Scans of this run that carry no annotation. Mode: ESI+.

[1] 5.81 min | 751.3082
119.090[3], 149.063[4], 150.070[3], 164.916[4], 177.110[3],
216.134[3], 242.281[4], 269.865[4], 305.209[3], 335.199[3],
337.102[38], 337.230[3], 338.111[7], 341.408[4], 342.953[4],
361.303[4], 372.877[5], 376.339[4], 376.972[4], 387.304[4],
419.134[3], 424.048[4], 437.191[100], 437.270[4], 438.194[19],
439.201[7], 440.224[4], 455.235[5], 658.431[3], 710.493[3]

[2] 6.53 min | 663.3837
97.032[4], 138.897[3], 180.878[3], 184.075[4], 206.078[4],
229.147[3], 243.098[3], 291.222[3], 297.240[3], 315.197[3],
318.243[4], 319.229[3], 320.192[3], 321.240[3], 322.137[4],
323.235[5], 326.300[3], 334.131[3], 348.871[3], 364.115[3],
364.287[4], 364.339[4], 365.135[100], 365.285[3], 366.137[25],
367.141[14], 389.324[3], 395.210[3], 396.305[3], 436.216[4],
487.743[4], 574.166[4], 610.424[3], 622.042[3]

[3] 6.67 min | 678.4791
104.108[12], 117.088[10], 126.057[12], 128.148[10], 133.086[42],
134.091[11], 144.058[9], 159.134[12], 165.092[19], 175.094[10],
177.109[47], 183.126[10], 184.073[100], 185.080[20], 191.106[10],
193.116[10], 211.145[10], 221.129[16], 237.212[9], 245.263[14],
247.203[25], 247.810[10], 273.218[19], 284.310[15], 291.232[25],
291.277[9], 301.129[10], 336.281[15], 343.229[11], 352.297[11],
353.216[10], 357.967[10], 537.483[24], 539.544[12], 540.930[10],
661.444[10]

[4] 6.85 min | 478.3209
95.098[12], 147.003[8], 158.967[11], 173.081[11], 183.077[12],
201.137[10], 240.255[10], 249.164[14], 264.271[8], 266.210[9],
267.083[13], 267.210[14], 267.265[8], 269.079[9], 275.230[14],
280.049[9], 281.198[11], 307.112[9], 310.307[12], 313.147[8],
341.115[10], 341.305[18], 345.187[10], 351.137[11], 359.251[8],
381.326[8], 388.306[11], 391.348[9], 393.190[9], 395.389[9],
429.102[8], 434.252[8], 445.357[8], 446.322[11], 470.373[17],
478.323[100]

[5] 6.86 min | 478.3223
98.981[8], 109.095[7], 131.092[8], 133.093[6], 136.024[6],
166.100[9], 173.127[8], 174.081[8], 177.054[7], 177.113[6],
209.077[7], 217.085[7], 219.208[7], 248.080[7], 253.130[8],
269.226[6], 280.309[7], 299.067[7], 303.237[6], 319.212[8],
324.318[7], 341.302[10], 349.166[6], 357.205[7], 366.232[9],
415.383[9], 417.386[6], 419.281[7], 420.279[7], 434.223[7],
434.266[6], 434.302[10], 435.205[6], 458.397[6], 476.667[6],
478.324[100]

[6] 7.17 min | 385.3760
86.101[8], 105.071[10], 109.103[9], 123.115[7], 125.101[10],
137.129[8], 142.085[10], 147.111[8], 151.072[8], 155.004[9],
156.963[7], 184.079[7], 185.130[7], 189.053[8], 190.120[7],
205.118[7], 217.155[8], 247.122[10], 282.268[8], 283.151[10],
287.152[8], 290.192[7], 301.146[7], 316.264[9], 321.311[8],
323.170[7], 324.325[100], 324.386[7], 325.326[24], 326.315[8],
327.335[10], 344.213[10], 353.195[7], 367.134[7], 368.067[11],
373.226[7]

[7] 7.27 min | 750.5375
97.099[7], 104.104[6], 138.053[7], 139.059[7], 148.067[7],
149.126[5], 167.172[5], 170.094[6], 181.178[8], 183.979[6],
184.072[100], 185.079[14], 204.091[7], 253.918[6], 265.293[6],
279.271[6], 285.299[6], 287.280[6], 307.261[8], 325.201[6],
335.267[6], 339.296[6], 341.291[7], 361.272[10], 389.303[11],
390.303[8], 435.258[6], 483.386[6], 541.230[6], 565.507[7],
605.547[9], 607.462[6], 607.557[9], 613.512[6], 648.628[6],
748.544[6]

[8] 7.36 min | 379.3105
100.077[11], 111.099[12], 121.050[12], 133.100[8], 135.072[10],
136.929[7], 137.055[11], 139.105[13], 150.106[8], 171.114[13],
175.116[10], 175.139[8], 181.196[15], 182.991[9], 195.095[10],
198.230[8], 210.960[9], 211.116[8], 228.978[10], 231.188[13],
231.270[12], 237.126[8], 251.042[7], 255.211[7], 264.268[17],
265.264[10], 305.292[11], 309.789[8], 318.204[11], 319.204[8],
351.188[8], 359.246[8], 361.178[10], 362.221[8], 363.225[14],
379.309[100]

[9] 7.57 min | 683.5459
144.068[5], 158.961[6], 165.130[8], 180.112[6], 183.823[6],
184.075[5], 186.080[5], 262.146[6], 283.138[5], 284.216[7],
343.247[7], 350.271[11], 351.256[10], 352.990[6], 353.139[7],
353.189[5], 353.267[100], 353.312[9], 353.436[7], 354.265[18],
355.263[9], 355.853[6], 357.195[6], 359.277[6], 366.159[7],
367.286[5], 372.194[7], 377.273[6], 381.295[5], 384.383[5],
478.303[6], 479.448[6], 538.515[6], 539.495[6], 581.237[5],
681.418[6]

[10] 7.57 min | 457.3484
114.094[8], 116.103[7], 125.035[7], 129.088[6], 149.095[10],
156.145[9], 174.139[8], 174.157[7], 184.147[8], 189.031[8],
201.120[9], 209.048[7], 217.982[7], 264.255[8], 269.101[8],
297.360[8], 313.210[9], 321.236[9], 325.335[12], 327.314[8],
349.284[8], 363.308[7], 366.384[7], 375.279[7], 383.347[6],
389.439[12], 392.323[6], 398.339[8], 413.247[7], 421.334[7],
438.362[6], 439.420[8], 440.424[8], 454.506[7], 455.489[8],
457.348[100]

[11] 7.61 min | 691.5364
133.079[9], 151.116[13], 175.092[9], 184.075[25], 185.159[9],
205.172[9], 258.157[10], 267.231[11], 281.138[9], 281.248[9],
281.311[11], 285.286[9], 291.008[10], 298.310[9], 301.146[10],
303.209[9], 308.285[9], 309.814[9], 312.243[9], 334.898[11],
337.275[9], 359.200[10], 368.987[12], 369.325[12], 377.302[11],
425.299[10], 454.408[9], 513.691[12], 550.520[100], 550.595[18],
551.523[35], 552.530[68], 552.680[9], 553.530[20], 573.628[9],
635.358[9]

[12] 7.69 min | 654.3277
124.087[14], 135.116[13], 140.066[15], 152.065[16], 184.076[14],
186.076[16], 204.085[12], 211.208[13], 247.065[15], 259.170[16],
261.174[13], 264.264[35], 265.270[25], 297.291[14], 302.139[12],
307.250[12], 324.363[13], 335.239[13], 341.260[14], 349.216[13],
353.263[21], 358.184[13], 373.244[12], 378.203[12], 393.350[12],
455.497[13], 502.564[14], 510.462[16], 581.247[100], 582.242[33],
583.247[14], 593.370[12], 611.558[13], 637.304[73], 638.304[32],
639.313[23]

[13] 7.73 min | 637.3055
98.018[10], 138.053[10], 147.117[11], 184.074[9], 201.166[9],
204.098[9], 211.198[11], 224.084[9], 242.040[10], 264.258[15],
264.281[9], 270.322[9], 286.310[13], 303.033[9], 314.126[10],
320.158[9], 328.286[13], 329.079[9], 335.113[9], 337.026[13],
337.275[10], 369.281[9], 379.279[10], 381.385[10], 393.084[33],
419.260[11], 469.124[10], 478.169[9], 491.311[10], 525.187[12],
526.188[13], 580.060[10], 581.246[100], 582.244[39], 583.230[12],
637.315[40]

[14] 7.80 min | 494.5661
95.086[7], 137.099[8], 140.062[9], 142.956[7], 149.129[8],
164.918[7], 169.113[6], 184.071[5], 184.160[8], 188.032[6],
192.830[5], 209.151[7], 209.200[6], 214.119[6], 217.073[6],
230.135[7], 242.284[5], 247.238[6], 258.183[7], 264.282[10],
264.310[5], 268.261[7], 270.309[7], 280.972[5], 313.221[6],
322.347[10], 323.356[7], 333.217[6], 337.207[10], 343.167[6],
364.290[6], 379.272[5], 388.279[5], 432.803[6], 436.197[6],
494.565[100]

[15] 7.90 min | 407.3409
103.856[5], 119.081[8], 124.999[9], 131.087[7], 152.102[6],
167.094[7], 169.162[7], 184.073[31], 184.173[6], 191.176[6],
193.152[6], 195.118[8], 220.173[5], 251.058[9], 263.192[7],
264.270[13], 265.268[6], 268.194[7], 270.230[9], 275.120[6],
284.289[6], 289.254[6], 293.069[5], 295.227[5], 301.179[6],
337.186[6], 339.230[8], 356.193[5], 363.273[6], 367.334[6],
388.344[8], 390.961[6], 391.358[7], 405.324[18], 405.402[7],
407.341[100]

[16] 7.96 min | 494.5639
97.064[6], 115.070[5], 137.056[5], 138.067[3], 140.144[4],
151.150[3], 156.038[6], 164.100[3], 184.073[8], 185.122[7],
187.003[6], 214.128[3], 219.181[5], 242.287[4], 246.164[3],
254.253[6], 254.276[4], 261.043[4], 270.211[6], 270.305[5],
297.267[4], 320.292[4], 326.307[5], 332.241[5], 333.997[5],
397.363[3], 412.296[6], 412.494[4], 419.264[4], 434.405[4],
443.186[5], 447.372[4], 447.507[5], 450.388[3], 479.339[3],
494.566[100]

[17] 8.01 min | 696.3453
184.069[15], 199.163[11], 221.228[9], 267.122[8], 298.248[9],
299.135[13], 309.279[14], 355.118[12], 357.264[8], 376.266[10],
379.229[9], 387.217[10], 402.288[9], 403.321[8], 436.927[10],
504.327[10], 509.429[9], 509.460[9], 525.170[10], 534.500[9],
536.920[9], 551.520[10], 552.537[29], 553.508[15], 558.776[10],
562.481[8], 581.240[53], 581.369[15], 582.248[14], 637.303[100],
638.314[44], 639.312[17], 639.694[9], 659.289[69], 660.285[11],
677.304[9]

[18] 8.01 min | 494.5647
101.086[3], 109.099[5], 112.046[6], 123.080[5], 124.087[5],
134.021[4], 142.170[5], 178.032[5], 184.071[5], 187.142[4],
217.196[4], 229.102[4], 243.296[3], 249.185[6], 251.081[5],
254.276[5], 255.258[4], 270.310[4], 271.323[6], 282.239[5],
282.319[5], 283.265[4], 289.173[4], 296.260[5], 297.216[4],
348.326[4], 354.792[5], 383.962[6], 448.420[8], 462.157[4],
476.431[4], 478.412[6], 488.965[3], 491.478[5], 492.333[4],
494.565[100]

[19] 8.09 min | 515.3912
110.106[10], 130.094[12], 133.086[14], 149.053[8], 154.937[10],
165.061[9], 167.146[10], 177.112[10], 187.074[10], 217.087[8],
223.103[10], 229.192[11], 257.241[12], 259.282[9], 264.154[9],
264.258[10], 272.161[11], 276.174[8], 279.198[9], 282.269[12],
285.185[8], 295.737[9], 299.158[9], 301.125[10], 307.254[10],
363.296[10], 395.348[12], 417.275[8], 433.199[8], 442.349[10],
481.761[9], 496.337[8], 498.922[8], 512.553[21], 513.375[8],
515.391[100]

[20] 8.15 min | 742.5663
104.107[7], 109.105[4], 124.019[4], 131.074[4], 137.136[4],
140.064[3], 146.983[6], 164.010[3], 184.073[100], 185.073[8],
186.076[6], 189.896[4], 202.032[3], 203.192[3], 236.166[4],
265.246[3], 299.273[4], 304.262[4], 313.277[4], 339.300[4],
375.237[3], 377.938[4], 381.175[4], 397.261[4], 426.241[5],
601.515[4], 603.539[19], 603.653[6], 604.541[8], 604.659[5],
605.539[6], 681.522[4], 683.495[3], 683.523[5], 684.515[5],
685.524[5]

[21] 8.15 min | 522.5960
102.929[6], 115.075[12], 119.084[10], 154.055[8], 169.155[10],
175.032[7], 184.087[12], 199.051[7], 205.087[11], 219.040[12],
225.151[8], 231.083[8], 245.158[8], 263.067[7], 266.288[8],
269.307[9], 270.329[7], 272.231[10], 280.262[5], 284.263[6],
286.301[9], 297.271[6], 309.279[12], 312.194[6], 321.268[8],
341.299[9], 361.340[9], 434.181[9], 442.379[7], 455.723[10],
461.312[7], 464.520[9], 478.356[9], 520.567[8], 522.590[100]

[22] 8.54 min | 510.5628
48.018[7], 88.061[8], 109.103[7], 111.095[7], 133.084[12],
133.100[6], 139.052[6], 154.127[7], 173.117[6], 184.070[9],
228.202[6], 254.281[27], 257.274[6], 258.281[16], 259.065[6],
269.222[6], 272.296[6], 282.318[25], 283.311[10], 293.295[6],
309.282[6], 327.213[8], 351.099[7], 397.938[6], 449.414[9],
450.417[7], 460.023[7], 479.445[8], 491.827[7], 492.557[7],
492.841[6], 494.546[7], 508.456[8], 508.528[6], 508.577[14],
510.562[100]

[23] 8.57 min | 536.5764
110.110[14], 123.119[9], 154.124[11], 163.149[11], 165.815[14],
166.133[10], 167.916[12], 173.026[11], 174.102[11], 184.073[11],
192.121[13], 196.123[15], 207.107[11], 207.130[13], 239.178[11],
244.259[11], 246.279[10], 251.230[11], 256.261[10], 264.265[11],
270.312[13], 282.266[10], 282.289[11], 286.311[11], 286.335[14],
326.071[11], 338.345[13], 397.373[19], 398.375[17], 421.408[15],
423.385[11], 439.328[14], 493.561[12], 520.299[10], 534.707[10],
536.575[100]

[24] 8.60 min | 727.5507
72.077[7], 93.070[8], 97.068[7], 124.999[8], 125.135[7],
129.067[8], 129.848[8], 135.961[8], 137.106[7], 147.119[9],
147.140[8], 164.918[7], 168.060[7], 171.127[8], 177.110[8],
183.206[7], 184.074[100], 185.084[7], 186.075[15], 207.204[7],
335.314[7], 339.290[11], 341.306[8], 347.229[7], 387.030[7],
492.352[7], 585.525[18], 586.502[7], 586.539[7], 588.521[10],
589.674[7], 590.504[7], 600.516[7], 604.522[7], 666.477[9],
668.503[9]

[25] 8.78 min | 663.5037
68.986[13], 117.088[13], 124.127[14], 138.057[13], 177.105[13],
184.071[24], 191.133[13], 192.104[11], 215.159[11], 227.126[13],
231.195[11], 253.224[13], 256.286[13], 265.105[15], 265.254[11],
268.228[11], 271.225[11], 337.271[11], 349.187[10], 354.253[14],
386.229[15], 389.341[14], 404.256[11], 411.276[10], 474.836[12],
504.484[11], 520.512[11], 522.487[100], 523.477[86], 524.495[45],
525.503[31], 551.419[11], 569.442[11], 577.348[12], 628.527[13],
660.604[13]

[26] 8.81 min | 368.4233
68.071[15], 121.102[19], 124.089[14], 124.999[10], 125.916[19],
144.060[11], 161.121[13], 173.099[16], 175.050[10], 175.145[8],
179.102[9], 180.181[8], 184.077[30], 198.129[10], 220.114[12],
230.138[10], 242.178[9], 254.139[8], 256.305[9], 263.270[10],
265.270[10], 293.737[6], 295.238[10], 296.312[11], 298.269[12],
301.277[14], 310.142[11], 312.352[10], 323.244[9], 324.329[11],
325.353[17], 326.332[11], 348.841[8], 350.339[9], 366.324[20],
368.422[100]

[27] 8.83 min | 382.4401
82.072[15], 97.105[10], 113.053[8], 123.088[11], 128.118[8],
141.089[9], 149.085[13], 149.126[6], 164.115[8], 179.182[9],
184.081[12], 186.210[9], 244.246[9], 245.272[15], 266.258[8],
271.332[9], 273.034[9], 281.157[7], 282.238[8], 287.199[8],
295.142[5], 303.173[8], 326.339[10], 339.134[12], 339.383[6],
363.190[11], 364.350[6], 365.295[5], 380.270[8], 380.305[10],
382.437[100]

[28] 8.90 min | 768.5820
64.058[5], 120.961[5], 126.032[5], 126.135[4], 146.981[10],
155.008[6], 157.963[5], 164.008[5], 184.073[100], 185.076[19],
186.081[5], 203.178[4], 239.230[5], 278.236[5], 283.212[5],
283.262[5], 310.279[5], 319.265[5], 330.269[4], 391.281[6],
442.346[5], 480.419[4], 482.307[5], 588.487[4], 623.498[8],
624.497[20], 625.517[6], 626.529[16], 627.540[10], 628.539[6],
630.552[5], 709.504[6], 710.518[5], 766.539[6], 766.681[4],
768.593[8]

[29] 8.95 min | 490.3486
123.118[5], 128.842[4], 137.134[4], 147.117[4], 162.865[4],
169.088[5], 223.018[7], 225.241[4], 247.142[4], 247.226[4],
253.143[4], 261.327[6], 270.314[6], 272.960[4], 301.213[5],
305.134[14], 306.138[5], 307.123[5], 360.213[6], 361.193[100],
361.803[4], 362.195[46], 363.196[9], 363.238[4], 371.336[4],
371.390[4], 413.263[6], 415.323[5], 417.258[55], 418.256[15],
419.265[10], 419.371[4], 433.338[4], 447.252[4], 473.320[7],
487.421[4]

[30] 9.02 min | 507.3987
142.158[25], 151.145[19], 165.165[27], 180.146[20], 214.957[35],
225.744[21], 235.210[19], 241.167[24], 254.277[37], 257.113[24],
258.281[55], 265.274[35], 268.302[20], 279.174[29], 282.314[100],
283.320[30], 286.305[39], 338.380[23], 346.339[26], 380.433[20],
387.314[21], 406.351[20], 411.307[24], 445.326[20], 447.381[57],
448.390[27], 451.315[25], 479.816[25], 481.769[29], 492.032[23],
492.420[19], 492.552[59], 504.507[21], 504.763[23], 505.364[27],
507.398[57]

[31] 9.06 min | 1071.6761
126.966[8], 168.073[11], 184.072[8], 204.086[9], 205.090[12],
278.182[10], 312.042[8], 368.166[10], 372.715[8], 426.326[8],
446.356[16], 447.339[15], 447.374[15], 448.019[7], 451.376[89],
452.377[25], 453.385[8], 454.348[8], 455.289[10], 476.520[8],
520.502[19], 521.504[21], 522.505[13], 535.759[8], 537.587[7],
641.237[9], 642.622[8], 643.292[100], 644.287[29], 645.304[8],
661.303[8], 675.617[9], 785.607[8], 828.526[9], 959.853[10],
1028.337[11]

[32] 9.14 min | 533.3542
111.116[26], 124.088[27], 126.053[26], 127.036[25], 138.055[82],
138.074[29], 139.059[27], 144.067[88], 166.084[29], 168.064[51],
169.072[30], 186.073[45], 204.089[83], 205.083[44], 206.095[36],
254.247[25], 256.254[24], 264.268[100], 268.254[27], 282.271[53],
291.171[24], 313.294[28], 353.364[25], 375.383[23], 392.272[23],
394.212[29], 395.348[24], 400.329[24], 487.310[29], 487.384[46],
491.412[25], 502.492[44], 518.510[31], 520.509[30], 531.391[42],
531.453[25]

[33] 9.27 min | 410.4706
113.069[10], 119.084[7], 124.138[7], 135.068[6], 137.129[7],
141.129[6], 142.123[7], 145.031[7], 149.134[8], 157.180[7],
158.198[6], 184.074[18], 184.102[9], 185.073[12], 186.075[5],
199.952[5], 214.247[12], 227.181[6], 244.256[9], 264.284[7],
264.310[7], 265.278[9], 273.216[7], 323.263[6], 324.322[5],
325.335[9], 363.328[8], 369.018[8], 378.363[7], 391.411[6],
397.807[8], 401.905[10], 406.778[8], 408.283[6], 408.360[7],
410.471[100]

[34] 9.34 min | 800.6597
94.091[4], 104.108[4], 184.073[100], 185.075[14], 186.081[4],
187.109[4], 191.183[4], 239.129[4], 250.251[4], 264.267[30],
265.270[9], 282.262[4], 282.285[4], 286.271[4], 356.352[9],
370.348[4], 387.292[4], 441.293[5], 446.385[4], 458.434[4],
528.154[4], 546.506[4], 590.592[5], 602.588[14], 603.578[6],
603.984[4], 604.615[4], 605.524[4], 620.606[12], 621.597[7],
623.607[5], 655.550[4], 661.623[5], 725.567[4], 782.662[5],
796.620[4]

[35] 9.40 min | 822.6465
107.082[6], 146.849[10], 148.124[7], 164.004[7], 184.072[100],
185.076[18], 195.131[7], 196.865[6], 208.064[6], 288.182[6],
337.264[6], 341.360[6], 347.315[7], 379.366[7], 387.332[7],
403.266[8], 406.346[6], 406.378[6], 423.353[7], 437.436[10],
480.521[9], 481.518[14], 482.529[29], 483.531[25], 484.533[11],
494.549[6], 510.561[8], 511.569[8], 536.571[14], 537.571[7],
562.516[6], 563.393[8], 568.600[6], 694.506[6], 818.713[8],
822.652[20]

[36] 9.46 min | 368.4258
91.058[9], 109.099[6], 113.098[18], 114.130[15], 119.086[12],
121.103[9], 124.995[11], 147.119[8], 166.062[9], 175.151[11],
184.074[6], 187.153[10], 193.189[11], 197.128[12], 227.166[10],
233.106[7], 264.265[8], 265.138[9], 265.278[13], 282.318[9],
285.142[9], 285.297[8], 294.270[8], 296.043[9], 303.199[6],
309.115[9], 316.258[11], 324.322[10], 327.217[8], 336.185[9],
339.356[9], 352.394[9], 366.366[9], 368.427[100]

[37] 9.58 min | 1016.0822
159.087[11], 166.092[14], 178.077[13], 309.202[15], 391.324[9],
405.320[9], 424.494[11], 471.326[12], 476.375[10], 476.410[12],
480.509[100], 481.312[12], 481.514[46], 482.531[48], 483.529[28],
483.871[12], 494.574[11], 501.448[10], 507.287[10], 510.566[10],
511.563[11], 520.367[9], 533.377[18], 533.421[12], 534.387[15],
535.438[27], 536.440[34], 536.505[10], 536.579[47], 537.426[11],
537.579[15], 538.577[18], 539.605[9], 540.080[9], 560.442[13],
741.578[10]

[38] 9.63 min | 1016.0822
112.090[7], 184.074[8], 194.185[6], 346.378[6], 404.213[6],
449.276[6], 468.952[8], 475.340[6], 476.385[7], 477.362[6],
480.363[6], 480.515[72], 481.251[13], 481.516[44], 482.535[57],
483.535[22], 483.584[6], 484.530[14], 489.410[7], 495.572[10],
503.481[6], 520.454[6], 522.583[8], 533.384[11], 534.428[17],
535.433[9], 536.579[100], 537.573[29], 537.652[6], 538.595[16],
541.625[7], 729.483[6], 733.547[7], 822.617[7], 881.733[6],
1013.638[6]

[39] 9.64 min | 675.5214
95.090[13], 117.062[10], 123.120[9], 124.088[7], 134.091[9],
135.089[7], 137.109[10], 163.083[8], 192.157[8], 221.119[7],
234.188[9], 278.257[10], 280.243[8], 283.166[15], 292.303[13],
309.182[8], 339.286[8], 340.290[9], 377.280[11], 432.341[7],
443.447[8], 457.194[7], 460.387[8], 482.540[8], 502.501[10],
533.460[17], 536.505[40], 537.508[15], 538.513[7], 539.551[7],
615.526[9], 672.633[7], 673.455[9], 673.509[9], 673.527[11],
675.516[100]

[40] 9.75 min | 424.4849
109.098[8], 119.051[7], 135.114[6], 142.089[9], 153.158[10],
163.141[9], 172.205[10], 177.120[7], 191.188[10], 194.076[9],
200.236[9], 201.238[7], 207.215[9], 209.793[7], 226.231[6],
228.257[8], 229.272[8], 231.143[9], 239.245[8], 242.280[10],
243.169[9], 255.297[8], 270.311[6], 282.292[7], 287.263[6],
316.154[9], 317.201[7], 334.116[7], 349.358[8], 351.113[10],
373.379[6], 376.277[8], 381.295[9], 382.409[9], 403.404[7],
424.485[100]

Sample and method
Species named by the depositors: Pseudomonas aeruginosa group
MS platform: maXis
Study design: Sputum samples from people with cystic fibrosis, healthy controls and a control group were grown in artificial media mimicking the CF lung at different pH values. The design tests how medium pH affects the metabolome of the resulting cultures. Raw sputum samples are also included.
Setting: pH 6.5
Health: cystic fibrosis
Material: sputum culture in artificial CF medium
Project: WinCF pH Experiments
MassIVE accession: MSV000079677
